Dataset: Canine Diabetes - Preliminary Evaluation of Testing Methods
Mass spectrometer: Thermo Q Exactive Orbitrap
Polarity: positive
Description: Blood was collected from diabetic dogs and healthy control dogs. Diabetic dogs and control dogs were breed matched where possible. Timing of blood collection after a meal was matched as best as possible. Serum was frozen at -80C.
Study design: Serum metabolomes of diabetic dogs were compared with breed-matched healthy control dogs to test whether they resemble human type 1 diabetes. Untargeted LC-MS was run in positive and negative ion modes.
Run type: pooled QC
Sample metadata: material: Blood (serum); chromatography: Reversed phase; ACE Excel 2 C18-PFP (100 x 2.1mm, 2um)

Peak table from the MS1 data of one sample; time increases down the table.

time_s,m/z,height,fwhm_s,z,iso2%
938,103.086,4.8e5,1,-,-
938,74.060,3.9e5,2,-,-
939,81.520,2.5e5,2,-,-
940,554.174,9.4e5,3,1,34
940,371.100,2.8e5,3,1,23
940,91.008,3.3e5,1,-,-
940,89.507,5.0e5,5,-,-
943,85.076,1.1e6,1,-,-
943,89.008,4.6e5,6,-,-
943,837.617,1.4e6,128,-,-
943,435.232,1.1e6,90,-,-
943,108.518,2.4e5,152,-,-
944,91.008,3.2e5,2,-,-
944,110.989,2.9e5,7,-,-
944,89.507,5.3e5,3,-,-
944,92.503,2.9e5,1,-,-
945,103.086,5.0e5,1,-,-
945,128.118,3.0e5,2,-,-
945,111.051,2.7e5,10,-,-
945,126.102,2.5e5,2,-,-
945,85.076,1.6e6,1,1,-
945,113.070,4.8e5,1,-,-
946,270.278,2.4e5,3,1,-
946,89.506,5.1e5,1,-,-
946,74.060,4.6e5,12,-,-
946,92.503,2.8e5,2,-,-
947,371.357,2.4e5,42,-,-
948,808.582,1.6e6,185,-,-
948,127.111,4.5e5,3,-,-
948,427.244,3.2e5,3,1,-
948,405.262,3.0e5,3,1,-
948,111.051,2.8e5,3,-,-
948,422.289,3.9e5,3,1,-
948,89.507,5.0e5,4,-,-
949,85.076,4.8e5,1,-,-
949,530.367,2.7e5,2,1,-
950,85.076,1.0e6,2,-,-
950,110.989,2.9e5,3,-,-
950,141.983,2.7e5,206,-,-
950,128.118,3.3e5,2,-,-
